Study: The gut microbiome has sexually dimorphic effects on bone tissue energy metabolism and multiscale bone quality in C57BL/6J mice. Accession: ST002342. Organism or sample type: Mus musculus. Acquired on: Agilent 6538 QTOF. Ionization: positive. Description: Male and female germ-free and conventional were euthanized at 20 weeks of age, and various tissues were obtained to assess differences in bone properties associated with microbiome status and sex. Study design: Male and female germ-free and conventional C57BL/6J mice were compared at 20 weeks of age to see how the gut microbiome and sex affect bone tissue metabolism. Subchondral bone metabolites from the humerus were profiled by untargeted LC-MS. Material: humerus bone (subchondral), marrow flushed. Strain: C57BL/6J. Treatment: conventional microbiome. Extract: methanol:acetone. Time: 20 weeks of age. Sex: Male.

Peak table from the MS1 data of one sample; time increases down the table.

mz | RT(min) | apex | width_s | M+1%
105.940 | 12.40 | 1.3e3 | 25 | -
246.857 | 12.40 | 9.4e2 | 10 | -
563.903 | 12.40 | 9.0e2 | 7 | -
221.874 | 12.42 | 1.0e3 | 41 | -
120.964 | 12.44 | 3.2e3 | 31 | -
123.154 | 12.44 | 1.0e3 | 44 | -
124.959 | 12.47 | 4.0e3 | 7 | -
256.902 | 12.47 | 1.6e3 | 52 | -
381.291 | 12.47 | 1.2e3 | 37 | -
109.987 | 12.47 | 1.2e3 | 78 | -
200.852 | 12.47 | 1.1e3 | 30 | -
143.995 | 12.49 | 2.7e3 | 67 | -
102.937 | 12.49 | 1.5e3 | 49 | -
110.974 | 12.49 | 1.0e3 | 19 | -
305.148 | 12.51 | 1.8e3 | 44 | -
215.083 | 12.51 | 1.2e3 | 11 | -
142.945 | 12.51 | 1.1e3 | 23 | -
215.119 | 12.51 | 9.1e2 | 14 | -
245.095 | 12.53 | 1.2e3 | 16 | -
139.117 | 12.53 | 1.1e3 | 25 | -
128.960 | 12.56 | 1.3e3 | 19 | -
102.053 | 12.56 | 1.2e3 | 42 | -
126.961 | 12.58 | 2.4e3 | 20 | -
102.127 | 12.58 | 1.8e3 | 64 | -
425.210 | 12.58 | 1.2e3 | 44 | -
114.955 | 12.60 | 2.0e3 | 35 | -
213.886 | 12.60 | 1.6e3 | 25 | -
140.915 | 12.62 | 1.4e3 | 15 | -
172.856 | 12.62 | 1.2e3 | 10 | -
124.160 | 12.62 | 1.0e3 | 10 | -
160.176 | 12.65 | 1.6e3 | 65 | -
581.715 | 12.65 | 1.3e3 | 5 | -
132.899 | 12.65 | 1.2e3 | 29 | -
243.936 | 12.65 | 1.2e3 | 16 | -
220.927 | 12.65 | 1.1e3 | 15 | -
220.932 | 12.67 | 1.2e3 | 14 | -
285.276 | 12.69 | 2.0e3 | 20 | -
197.910 | 12.69 | 1.3e3 | 31 | -
111.940 | 12.72 | 2.8e3 | 34 | -
105.940 | 12.74 | 1.6e3 | 11 | -
126.997 | 12.76 | 1.9e3 | 11 | -
161.977 | 12.76 | 1.0e3 | 10 | -
244.910 | 12.76 | 1.0e3 | 15 | -
590.319 | 12.78 | 1.7e3 | 10 | -
116.928 | 12.78 | 1.5e3 | 15 | -
1521.949 | 12.78 | 7.9e2 | 19 | -
241.877 | 12.81 | 1.3e3 | 25 | -
132.099 | 12.81 | 1.2e3 | 7 | -
107.965 | 12.83 | 6.2e3 | 496 | -
126.089 | 12.83 | 1.1e3 | 5 | -
121.086 | 12.83 | 1.0e3 | 19 | -
157.886 | 12.85 | 1.1e3 | 18 | -
198.121 | 12.85 | 7.4e2 | 11 | -
288.912 | 12.87 | 1.2e3 | 15 | -
193.159 | 12.87 | 9.7e2 | 10 | -
217.103 | 12.90 | 3.4e3 | 12 | -
126.965 | 12.92 | 2.5e3 | 10 | -
132.063 | 12.94 | 1.2e3 | 35 | -
193.923 | 12.94 | 9.0e2 | 18 | -
110.941 | 12.97 | 2.0e3 | 57 | -
113.939 | 12.99 | 1.2e3 | 15 | -
193.991 | 13.01 | 1.4e3 | 22 | -
102.123 | 13.03 | 1.8e3 | 20 | -
120.078 | 13.03 | 1.4e3 | 71 | -
204.884 | 13.03 | 1.1e3 | 16 | -
437.183 | 13.03 | 8.5e2 | 25 | -
111.940 | 13.06 | 2.1e3 | 14 | -
607.734 | 13.06 | 1.5e3 | 8 | -
1559.922 | 13.06 | 1.1e3 | 22 | -
133.072 | 13.06 | 1.1e3 | 19 | -
161.977 | 13.08 | 2.1e3 | 14 | -
244.915 | 13.08 | 1.6e3 | 27 | -
126.961 | 13.10 | 1.9e3 | 23 | -
220.875 | 13.10 | 1.0e3 | 11 | -
140.915 | 13.15 | 1.4e3 | 15 | -
104.104 | 13.15 | 1.4e3 | 11 | -
246.857 | 13.15 | 1.1e3 | 22 | -
121.086 | 13.17 | 1.3e3 | 8 | -
137.106 | 13.19 | 3.3e3 | 52 | -
126.997 | 13.19 | 1.3e3 | 35 | -
109.073 | 13.19 | 9.6e2 | 23 | -
1521.951 | 13.19 | 7.7e2 | 7 | -
245.095 | 13.21 | 1.3e3 | 25 | -
250.174 | 13.21 | 9.5e2 | 25 | -
100.928 | 13.24 | 2.2e3 | 42 | -
124.152 | 13.24 | 1.8e3 | 12 | -
220.932 | 13.24 | 1.4e3 | 8 | -
197.910 | 13.24 | 1.2e3 | 14 | -
102.053 | 13.26 | 1.2e3 | 5 | -
114.088 | 13.26 | 1.2e3 | 15 | -
116.928 | 13.26 | 1.0e3 | 29 | -
215.083 | 13.26 | 1.0e3 | 16 | -
132.099 | 13.28 | 1.4e3 | 23 | -
107.006 | 13.28 | 1.2e3 | 12 | -
625.541 | 13.28 | 1.2e3 | 5 | -
241.877 | 13.31 | 1.5e3 | 26 | -
262.918 | 13.31 | 1.5e3 | 99 | -
114.955 | 13.33 | 1.6e3 | 23 | -
297.164 | 13.33 | 1.3e3 | 56 | -
301.134 | 13.35 | 1.6e3 | 170 | -
